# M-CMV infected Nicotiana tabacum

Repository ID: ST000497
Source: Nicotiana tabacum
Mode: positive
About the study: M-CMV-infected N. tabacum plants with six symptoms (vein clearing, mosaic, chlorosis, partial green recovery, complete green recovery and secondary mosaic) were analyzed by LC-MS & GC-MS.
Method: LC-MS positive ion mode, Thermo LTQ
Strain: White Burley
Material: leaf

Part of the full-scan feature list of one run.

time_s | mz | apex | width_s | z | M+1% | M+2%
346 | 864.1 | 1.8e4 | 3 | - | - | -
346 | 192.9 | 1.7e4 | 7 | - | - | -
346 | 688.3 | 1.6e4 | 5 | 1 | 65 | -
346 | 983.0 | 1.5e4 | 7 | - | - | -
346 | 316.3 | 1.4e4 | 7 | - | - | -
346 | 939.9 | 1.4e4 | 5 | - | - | -
346 | 611.4 | 1.4e4 | 7 | - | - | -
346 | 681.0 | 4.8e4 | 3 | - | - | -
346 | 299.2 | 2.7e4 | 2 | - | - | -
346 | 699.0 | 2.1e4 | 4 | - | - | -
346 | 997.7 | 1.9e4 | 3 | - | - | -
346 | 708.8 | 1.9e4 | 2 | - | - | -
346 | 763.6 | 1.5e4 | 4 | - | - | -
346 | 837.8 | 1.5e4 | 3 | - | - | -
346 | 896.8 | 1.5e4 | 3 | - | - | -
346 | 945.9 | 1.4e4 | 4 | - | - | -
346 | 676.8 | 4.0e4 | 2 | - | - | -
346 | 750.5 | 3.3e4 | 3 | - | - | -
346 | 313.4 | 2.9e4 | 3 | 1 | 32 | -
346 | 330.5 | 2.7e4 | 4 | - | - | -
346 | 489.0 | 2.6e4 | 3 | - | - | -
346 | 818.7 | 2.5e4 | 2 | - | - | -
346 | 863.5 | 1.7e4 | 5 | - | - | -
346 | 678.6 | 1.5e4 | 4 | 1 | 65 | -
346 | 781.4 | 1.5e4 | 3 | - | - | -
346 | 638.5 | 1.4e4 | 2 | - | - | -
346 | 914.0 | 1.4e4 | 7 | - | - | -
346 | 607.8 | 1.4e4 | 2 | - | - | -
347 | 979.9 | 4.7e4 | 6 | 1 | 77 | -
347 | 947.8 | 3.9e4 | 4 | - | - | -
347 | 790.7 | 2.8e4 | 2 | - | - | -
347 | 905.7 | 2.5e4 | 9 | - | - | -
347 | 798.6 | 2.0e4 | 7 | - | - | -
347 | 946.8 | 1.4e4 | 3 | - | - | -
347 | 273.4 | 3.5e4 | 1 | - | - | -
347 | 602.5 | 2.7e4 | 2 | - | - | -
347 | 400.1 | 2.5e4 | 2 | - | - | -
347 | 895.7 | 1.4e4 | 7 | - | - | -
348 | 973.9 | 4.3e4 | 3 | 1 | 82 | -
348 | 822.8 | 2.9e4 | 3 | - | - | -
348 | 620.9 | 1.7e4 | 10 | - | - | -
348 | 891.7 | 1.6e4 | 11 | - | - | -
348 | 369.4 | 1.6e4 | 6 | - | - | -
348 | 228.3 | 4.3e4 | 3 | 1 | 26 | -
348 | 846.6 | 2.6e4 | 9 | - | - | -
348 | 822.4 | 2.5e4 | 8 | - | - | -
348 | 385.5 | 1.8e4 | 2 | - | - | -
348 | 827.2 | 1.6e4 | 4 | - | - | -
349 | 303.5 | 4.8e4 | 2 | - | - | -
349 | 160.4 | 2.9e4 | 3 | - | - | -
349 | 585.4 | 2.3e4 | 3 | - | - | -
349 | 609.6 | 2.3e4 | 2 | - | - | -
349 | 824.7 | 1.5e4 | 8 | - | - | -
349 | 793.8 | 1.5e4 | 3 | - | - | -
349 | 938.5 | 2.1e4 | 5 | - | - | -
349 | 826.6 | 2.0e4 | 13 | - | - | -
349 | 999.2 | 1.9e4 | 3 | - | - | -
349 | 584.8 | 1.6e4 | 5 | - | - | -
349 | 393.3 | 1.6e4 | 4 | - | - | -
350 | 374.2 | 4.1e4 | 4 | 1 | 33 | -
350 | 379.4 | 3.9e4 | 3 | 1 | 23 | -
350 | 524.6 | 3.6e4 | 2 | 1 | 46 | -
350 | 969.8 | 2.5e4 | 2 | 1 | 37 | -
350 | 883.5 | 1.7e4 | 4 | - | - | -
350 | 192.2 | 1.5e4 | 14 | - | - | -
350 | 937.3 | 4.4e4 | 5 | - | - | -
350 | 832.7 | 1.4e4 | 4 | - | - | -
351 | 764.8 | 1.6e4 | 4 | - | - | -
351 | 766.3 | 6.8e4 | 3 | 1 | 47 | -
351 | 228.2 | 5.8e4 | 2 | - | - | -
351 | 408.2 | 4.2e4 | 2 | 1 | 24 | -
351 | 244.1 | 2.3e4 | 2 | - | - | -
351 | 287.2 | 1.7e4 | 8 | - | - | -
351 | 715.6 | 1.7e4 | 5 | - | - | -
351 | 364.4 | 1.6e4 | 2 | - | - | -
351 | 932.8 | 1.4e4 | 4 | - | - | -
351 | 926.0 | 1.4e4 | 4 | - | - | -
352 | 773.8 | 5.4e4 | 3 | - | - | -
352 | 360.2 | 4.6e4 | 4 | 1 | 28 | -
352 | 847.6 | 2.3e4 | 3 | - | - | -
352 | 854.1 | 1.9e4 | 9 | - | - | -
352 | 611.4 | 1.4e4 | 8 | - | - | -
352 | 952.0 | 1.4e4 | 3 | - | - | -
352 | 440.3 | 5.0e4 | 2 | 1 | 46 | -
352 | 827.7 | 3.6e4 | 3 | - | - | -
352 | 829.8 | 2.7e4 | 3 | - | - | -
352 | 714.6 | 1.8e4 | 5 | - | - | -
352 | 840.0 | 1.5e4 | 8 | - | - | -
353 | 322.4 | 2.1e4 | 2 | - | - | -
353 | 621.5 | 1.8e4 | 5 | - | - | -
353 | 643.5 | 1.5e4 | 8 | - | - | -
353 | 775.9 | 2.8e4 | 2 | 1 | 79 | -
353 | 362.2 | 6.1e4 | 2 | 1 | 23 | -
353 | 367.5 | 4.4e4 | 2 | 1 | 31 | -
354 | 850.7 | 4.1e4 | 31 | - | - | -
354 | 641.9 | 3.7e4 | 3 | - | - | -
354 | 935.8 | 3.3e4 | 4 | - | - | -
354 | 904.7 | 2.9e4 | 8 | - | - | -
354 | 300.3 | 2.4e4 | 3 | - | - | -
354 | 740.6 | 2.1e4 | 4 | - | - | -
354 | 919.8 | 1.9e4 | 6 | 1 | 74 | -
354 | 102.1 | 6.7e4 | 25 | 1 | 10 | -
354 | 431.4 | 4.9e4 | 2 | - | - | -
354 | 766.9 | 3.2e4 | 3 | - | - | -
354 | 797.8 | 2.9e4 | 2 | - | - | -
354 | 471.6 | 2.5e4 | 3 | - | - | -
354 | 834.7 | 2.0e4 | 4 | 1 | 54 | -
354 | 864.5 | 1.8e4 | 4 | - | - | -
354 | 539.6 | 1.8e4 | 4 | - | - | -
354 | 645.7 | 1.6e4 | 6 | - | - | -
354 | 892.0 | 1.5e4 | 2 | - | - | -
354 | 768.5 | 1.4e4 | 4 | 1 | 61 | -
355 | 870.7 | 2.0e4 | 10 | - | - | -
355 | 429.5 | 1.6e4 | 4 | - | - | -
355 | 833.7 | 1.6e4 | 5 | - | - | -
355 | 868.6 | 1.4e4 | 5 | - | - | -
355 | 95.2 | 2.9e4 | 4 | - | - | -
355 | 631.4 | 2.5e4 | 2 | 1 | 43 | -
356 | 653.6 | 7.5e4 | 2 | 1 | 39 | 13
356 | 567.4 | 4.3e4 | 3 | - | - | -
356 | 581.4 | 2.3e4 | 3 | 1 | 42 | -
356 | 217.1 | 1.7e4 | 9 | - | - | -
356 | 598.7 | 4.8e4 | 4 | - | - | -
356 | 638.3 | 3.7e4 | 2 | 1 | 60 | -
356 | 310.4 | 1.9e4 | 3 | - | - | -
356 | 879.5 | 1.7e4 | 2 | - | - | -
357 | 295.9 | 2.7e4 | 12 | - | - | -
357 | 880.5 | 6.3e4 | 6 | - | - | -
357 | 311.3 | 1.5e4 | 6 | - | - | -
357 | 967.9 | 5.7e4 | 3 | 1 | 57 | -
357 | 685.7 | 3.6e4 | 4 | 1 | 49 | -
357 | 975.6 | 3.4e4 | 4 | 1 | 67 | -
357 | 796.7 | 3.3e4 | 3 | - | - | -
357 | 455.5 | 3.0e4 | 2 | - | - | -
357 | 905.0 | 3.0e4 | 3 | - | - | -
357 | 864.1 | 1.8e4 | 3 | - | - | -
357 | 900.7 | 1.8e4 | 15 | - | - | -
357 | 999.5 | 1.6e4 | 4 | - | - | -
357 | 894.6 | 1.6e4 | 5 | - | - | -
357 | 456.7 | 1.5e4 | 2 | - | - | -
358 | 902.8 | 5.3e4 | 32 | - | - | -
358 | 817.2 | 4.6e4 | 3 | - | - | -
358 | 874.7 | 3.0e4 | 7 | - | - | -
358 | 377.3 | 2.9e4 | 2 | - | - | -
358 | 815.8 | 2.9e4 | 4 | 1 | 76 | -
358 | 160.3 | 2.5e4 | 11 | - | - | -
358 | 738.9 | 2.4e4 | 2 | 1 | 49 | -
358 | 834.1 | 2.2e4 | 6 | - | - | -
358 | 859.7 | 2.0e4 | 2 | - | - | -
358 | 864.8 | 1.7e4 | 2 | - | - | -
358 | 668.4 | 1.6e4 | 3 | - | - | -
358 | 197.3 | 1.6e4 | 6 | - | - | -
358 | 819.7 | 1.6e4 | 3 | - | - | -
358 | 579.5 | 1.5e4 | 3 | - | - | -
358 | 660.6 | 1.5e4 | 2 | - | - | -
358 | 624.4 | 1.5e4 | 2 | - | - | -
358 | 899.8 | 1.5e4 | 3 | - | - | -
358 | 623.5 | 1.4e4 | 8 | - | - | -
358 | 948.6 | 1.4e4 | 4 | - | - | -
358 | 306.4 | 5.8e4 | 2 | 1 | 21 | -
358 | 941.9 | 4.0e4 | 4 | - | - | -
358 | 789.9 | 3.2e4 | 4 | - | - | -
358 | 369.3 | 2.9e4 | 2 | - | - | -
358 | 790.6 | 2.6e4 | 21 | - | - | -
358 | 679.7 | 2.5e4 | 3 | - | - | -
358 | 852.8 | 2.4e4 | 3 | - | - | -
358 | 557.0 | 2.1e4 | 3 | - | - | -
358 | 963.8 | 2.1e4 | 4 | - | - | -
358 | 683.8 | 2.1e4 | 14 | - | - | -
358 | 801.9 | 2.1e4 | 7 | - | - | -
358 | 863.0 | 1.9e4 | 5 | - | - | -
358 | 855.8 | 1.7e4 | 6 | - | - | -
358 | 889.9 | 1.7e4 | 3 | - | - | -
359 | 906.0 | 3.5e4 | 11 | - | - | -
359 | 961.9 | 3.1e4 | 3 | - | - | -
359 | 878.9 | 2.9e4 | 9 | - | - | -
359 | 667.6 | 2.9e4 | 8 | 1 | 54 | -
359 | 933.6 | 2.8e4 | 3 | - | - | -
359 | 957.2 | 1.6e4 | 4 | - | - | -
359 | 895.8 | 1.6e4 | 3 | - | - | -
359 | 548.5 | 1.5e4 | 6 | - | - | -
360 | 865.3 | 4.0e4 | 3 | 1 | 56 | 27
360 | 831.9 | 2.2e4 | 4 | - | - | -
360 | 956.6 | 2.2e4 | 3 | - | - | -
360 | 854.8 | 1.7e4 | 11 | - | - | -
360 | 407.7 | 4.4e4 | 3 | - | - | -
360 | 865.7 | 3.4e4 | 5 | 1 | 66 | -
360 | 310.5 | 3.2e4 | 2 | - | - | -
360 | 905.6 | 2.8e4 | 3 | - | - | -
360 | 795.5 | 2.6e4 | 4 | - | - | -
360 | 932.9 | 1.9e4 | 4 | - | - | -
360 | 818.1 | 1.6e4 | 6 | - | - | -
360 | 883.9 | 1.3e4 | 12 | - | - | -
361 | 934.4 | 6.3e4 | 5 | 1 | 56 | -
361 | 648.4 | 2.6e4 | 3 | - | - | -
361 | 932.0 | 1.8e4 | 4 | - | - | -
361 | 770.5 | 7.2e4 | 4 | - | - | -
361 | 771.4 | 6.7e4 | 3 | 1 | 66 | -
361 | 758.3 | 1.5e4 | 2 | - | - | -
361 | 684.9 | 1.5e4 | 5 | - | - | -
361 | 983.1 | 1.4e4 | 2 | - | - | -
361 | 271.3 | 3.1e4 | 5 | 1 | 30 | -
361 | 591.6 | 2.8e4 | 3 | - | - | -
361 | 754.4 | 2.7e4 | 5 | 1 | 31 | -
361 | 592.5 | 2.3e4 | 2 | - | - | -
361 | 517.2 | 2.2e4 | 3 | - | - | -
361 | 374.4 | 1.8e4 | 6 | - | - | -
361 | 752.3 | 1.7e4 | 4 | - | - | -
361 | 913.9 | 1.5e4 | 4 | - | - | -
361 | 371.4 | 1.4e4 | 6 | - | - | -
362 | 449.2 | 6.1e4 | 3 | 1 | 33 | -
362 | 750.0 | 1.7e4 | 5 | - | - | -
362 | 868.6 | 1.6e4 | 3 | - | - | -
362 | 557.7 | 1.5e4 | 3 | - | - | -
363 | 775.0 | 6.9e4 | 4 | - | - | -
363 | 658.5 | 4.5e4 | 3 | 1 | 60 | -
363 | 714.4 | 4.2e4 | 3 | 1 | 57 | -
363 | 397.4 | 3.7e4 | 2 | - | - | -
363 | 769.9 | 2.7e4 | 3 | - | - | -
363 | 394.6 | 1.7e4 | 2 | - | - | -
363 | 194.2 | 1.4e4 | 4 | - | - | -
363 | 198.1 | 7.3e4 | 16 | - | - | -
363 | 796.6 | 4.7e4 | 4 | - | - | -
363 | 443.5 | 2.3e4 | 4 | - | - | -
363 | 852.7 | 2.3e4 | 6 | - | - | -
363 | 790.1 | 2.2e4 | 2 | - | - | -
363 | 970.8 | 2.2e4 | 3 | - | - | -
363 | 664.5 | 2.0e4 | 4 | - | - | -
363 | 151.1 | 1.7e4 | 4 | - | - | -
363 | 694.7 | 1.6e4 | 3 | - | - | -
363 | 234.2 | 1.6e4 | 3 | - | - | -
363 | 583.4 | 1.5e4 | 4 | - | - | -
363 | 901.9 | 3.4e4 | 5 | - | - | -
363 | 303.4 | 2.9e4 | 3 | - | - | -
363 | 976.4 | 2.8e4 | 3 | - | - | -
363 | 666.6 | 2.6e4 | 10 | - | - | -
363 | 977.9 | 2.4e4 | 3 | - | - | -
363 | 896.8 | 1.8e4 | 8 | 1 | 84 | -
363 | 859.8 | 1.6e4 | 3 | - | - | -
363 | 661.8 | 1.4e4 | 5 | - | - | -
363 | 949.6 | 1.4e4 | 3 | - | - | -
364 | 295.9 | 2.4e4 | 5 | - | - | -
364 | 284.4 | 1.6e4 | 1 | - | - | -
364 | 896.2 | 1.5e4 | 3 | - | - | -
364 | 934.8 | 1.5e4 | 5 | - | - | -
364 | 876.8 | 7.2e4 | 3 | - | - | -
364 | 648.5 | 4.8e4 | 3 | 1 | 56 | 17
364 | 908.8 | 4.7e4 | 12 | - | - | -
364 | 614.6 | 4.3e4 | 4 | - | - | -
364 | 634.4 | 3.6e4 | 4 | 1 | 55 | 24
364 | 879.1 | 3.0e4 | 4 | - | - | -
364 | 209.2 | 2.9e4 | 3 | - | - | -
364 | 969.9 | 2.6e4 | 5 | - | - | -
364 | 818.7 | 2.6e4 | 6 | - | - | -
364 | 919.9 | 2.5e4 | 3 | 1 | 61 | -
364 | 917.6 | 2.5e4 | 4 | - | - | -
364 | 208.1 | 2.3e4 | 3 | - | - | -
364 | 836.9 | 2.2e4 | 10 | 1 | 85 | -
364 | 462.1 | 2.2e4 | 3 | - | - | -
364 | 820.8 | 2.1e4 | 3 | - | - | -
364 | 353.5 | 2.0e4 | 2 | 1 | 29 | -
364 | 915.7 | 1.9e4 | 4 | - | - | -
364 | 975.9 | 1.8e4 | 4 | - | - | -
364 | 336.5 | 1.8e4 | 2 | - | - | -
364 | 991.2 | 1.7e4 | 3 | - | - | -
364 | 783.7 | 1.7e4 | 3 | - | - | -
364 | 640.7 | 1.7e4 | 3 | - | - | -
364 | 943.9 | 1.6e4 | 3 | - | - | -
364 | 213.2 | 1.5e4 | 2 | - | - | -
365 | 929.9 | 8.0e4 | 2 | 1 | 51 | -
365 | 850.1 | 6.4e4 | 3 | - | - | -
365 | 705.8 | 3.8e4 | 13 | 1 | 65 | -
365 | 848.8 | 3.7e4 | 3 | - | - | -
365 | 615.5 | 3.7e4 | 2 | 1 | 33 | -
365 | 210.2 | 3.5e4 | 3 | - | - | -
365 | 193.0 | 2.3e4 | 3 | - | - | -
365 | 854.6 | 2.3e4 | 2 | - | - | -
365 | 997.0 | 2.3e4 | 2 | 1 | 65 | -
365 | 925.9 | 2.2e4 | 2 | - | - | -
365 | 900.0 | 2.1e4 | 5 | - | - | -
365 | 822.2 | 2.1e4 | 6 | - | - | -
365 | 653.8 | 2.0e4 | 2 | - | - | -
365 | 105.0 | 1.9e4 | 4 | - | - | -
365 | 667.3 | 1.9e4 | 3 | - | - | -
365 | 305.3 | 1.9e4 | 3 | - | - | -
365 | 835.8 | 1.8e4 | 5 | - | - | -
365 | 941.9 | 1.8e4 | 3 | - | - | -
365 | 922.2 | 1.8e4 | 5 | - | - | -
365 | 863.9 | 1.8e4 | 3 | - | - | -
365 | 704.7 | 1.7e4 | 5 | - | - | -
365 | 923.8 | 1.6e4 | 5 | - | - | -
365 | 212.3 | 1.5e4 | 3 | - | - | -
365 | 847.9 | 1.4e4 | 2 | - | - | -
365 | 945.6 | 1.4e4 | 2 | - | - | -
365 | 180.9 | 7.7e4 | 5 | - | - | -
365 | 951.8 | 5.8e4 | 2 | 1 | 65 | -
365 | 965.9 | 4.2e4 | 3 | - | - | -
365 | 824.7 | 3.1e4 | 3 | - | - | -
365 | 830.0 | 2.7e4 | 2 | 1 | 47 | -
365 | 671.9 | 2.4e4 | 2 | 1 | 44 | -
365 | 981.4 | 2.1e4 | 3 | 1 | 77 | -
365 | 937.7 | 2.1e4 | 5 | 1 | 76 | -
365 | 192.1 | 2.0e4 | 3 | - | - | -
365 | 767.1 | 1.9e4 | 3 | - | - | -
365 | 834.3 | 1.9e4 | 5 | - | - | -
365 | 870.3 | 1.7e4 | 6 | - | - | -
365 | 956.9 | 1.5e4 | 3 | - | - | -
365 | 929.1 | 1.5e4 | 4 | - | - | -
365 | 832.9 | 1.4e4 | 2 | - | - | -
365 | 673.8 | 1.4e4 | 4 | - | - | -
366 | 906.2 | 7.9e4 | 12 | - | - | -
366 | 907.5 | 6.9e4 | 4 | - | - | -
366 | 791.9 | 5.6e4 | 5 | 1 | 74 | -
366 | 772.8 | 2.6e4 | 3 | 1 | 57 | -
366 | 985.1 | 2.2e4 | 2 | - | - | -
366 | 638.6 | 2.1e4 | 4 | - | - | -
366 | 855.1 | 2.1e4 | 4 | - | - | -
366 | 883.0 | 1.9e4 | 2 | - | - | -
366 | 720.1 | 1.8e4 | 2 | - | - | -
366 | 718.9 | 1.7e4 | 2 | - | - | -
366 | 895.0 | 1.7e4 | 5 | - | - | -
366 | 716.6 | 1.6e4 | 5 | - | - | -
366 | 707.8 | 1.5e4 | 3 | - | - | -
366 | 617.7 | 1.4e4 | 3 | - | - | -
366 | 868.0 | 1.4e4 | 6 | - | - | -
366 | 862.0 | 1.4e4 | 7 | - | - | -
366 | 688.1 | 1.4e4 | 3 | - | - | -
366 | 572.8 | 2.3e4 | 3 | - | - | -
366 | 771.7 | 2.3e4 | 3 | - | - | -
366 | 816.6 | 2.3e4 | 2 | - | - | -
366 | 857.0 | 1.9e4 | 3 | - | - | -
366 | 957.8 | 1.5e4 | 3 | - | - | -
366 | 844.6 | 1.3e4 | 6 | - | - | -
366 | 620.9 | 6.0e4 | 3 | - | - | -
366 | 877.9 | 5.3e4 | 4 | 1 | 40 | -
366 | 621.8 | 5.3e4 | 3 | - | - | -
366 | 714.3 | 5.2e4 | 3 | - | - | -
366 | 825.0 | 5.1e4 | 3 | - | - | -
366 | 766.2 | 4.2e4 | 7 | - | - | -
366 | 440.3 | 2.8e4 | 4 | - | - | -
366 | 556.6 | 2.8e4 | 3 | - | - | -
366 | 829.4 | 2.7e4 | 3 | - | - | -
366 | 791.4 | 2.6e4 | 4 | - | - | -
366 | 857.8 | 2.0e4 | 4 | - | - | -
366 | 821.6 | 1.9e4 | 6 | - | - | -
366 | 433.4 | 1.7e4 | 4 | 1 | 46 | -
367 | 454.2 | 7.0e4 | 3 | - | - | -
367 | 881.0 | 6.4e4 | 10 | - | - | -
367 | 872.7 | 5.9e4 | 3 | - | - | -
367 | 879.5 | 5.5e4 | 3 | - | - | -
367 | 862.9 | 5.2e4 | 2 | - | - | -
367 | 714.6 | 5.2e4 | 2 | - | - | -
367 | 888.7 | 5.0e4 | 3 | 1 | 50 | -
367 | 624.5 | 4.3e4 | 2 | 1 | 35 | -
367 | 426.4 | 4.0e4 | 4 | - | - | -
367 | 824.3 | 3.6e4 | 3 | - | - | -
367 | 749.4 | 3.3e4 | 3 | - | - | -
367 | 603.9 | 3.0e4 | 3 | - | - | -
367 | 623.7 | 2.8e4 | 3 | - | - | -
367 | 889.6 | 2.7e4 | 5 | - | - | -
367 | 689.9 | 2.7e4 | 2 | - | - | -
367 | 875.5 | 2.6e4 | 2 | - | - | -
367 | 459.4 | 2.5e4 | 3 | - | - | -
367 | 781.9 | 2.3e4 | 8 | - | - | -
367 | 711.0 | 2.3e4 | 4 | - | - | -
367 | 965.0 | 1.5e4 | 5 | - | - | -
367 | 835.5 | 1.4e4 | 4 | - | - | -
367 | 507.6 | 1.4e4 | 2 | - | - | -
367 | 265.1 | 1.3e4 | 2 | - | - | -
367 | 799.8 | 7.6e4 | 3 | - | - | -
367 | 904.3 | 7.5e4 | 4 | - | - | -
367 | 408.2 | 6.8e4 | 4 | - | - | -
367 | 619.8 | 5.0e4 | 2 | - | - | -
367 | 622.3 | 3.7e4 | 1 | - | - | -
367 | 865.2 | 3.7e4 | 3 | 1 | 68 | -
367 | 854.3 | 3.3e4 | 3 | - | - | -
367 | 557.4 | 3.2e4 | 3 | 1 | 37 | -
367 | 819.6 | 3.1e4 | 3 | - | - | -
367 | 439.2 | 2.6e4 | 2 | - | - | -
367 | 787.5 | 2.5e4 | 3 | - | - | -
367 | 482.3 | 2.4e4 | 3 | - | - | -
367 | 975.4 | 2.4e4 | 2 | - | - | -
367 | 495.7 | 2.3e4 | 3 | - | - | -
367 | 696.3 | 2.2e4 | 3 | - | - | -
367 | 468.3 | 2.1e4 | 2 | - | - | -
367 | 695.2 | 2.1e4 | 5 | - | - | -
367 | 724.0 | 2.0e4 | 3 | - | - | -
367 | 553.7 | 1.9e4 | 3 | - | - | -
367 | 476.3 | 1.9e4 | 3 | - | - | -
367 | 601.4 | 1.6e4 | 2 | - | - | -
367 | 573.9 | 1.4e4 | 3 | - | - | -
368 | 786.4 | 2.6e4 | 6 | - | - | -
368 | 528.3 | 2.1e4 | 3 | - | - | -
368 | 895.5 | 2.1e4 | 5 | - | - | -
368 | 479.5 | 1.8e4 | 3 | - | - | -
368 | 529.6 | 1.5e4 | 3 | - | - | -
368 | 868.6 | 1.4e4 | 9 | - | - | -
368 | 905.8 | 6.5e4 | 3 | - | - | -
368 | 822.7 | 1.9e4 | 13 | - | - | -
368 | 692.3 | 1.6e4 | 4 | - | - | -
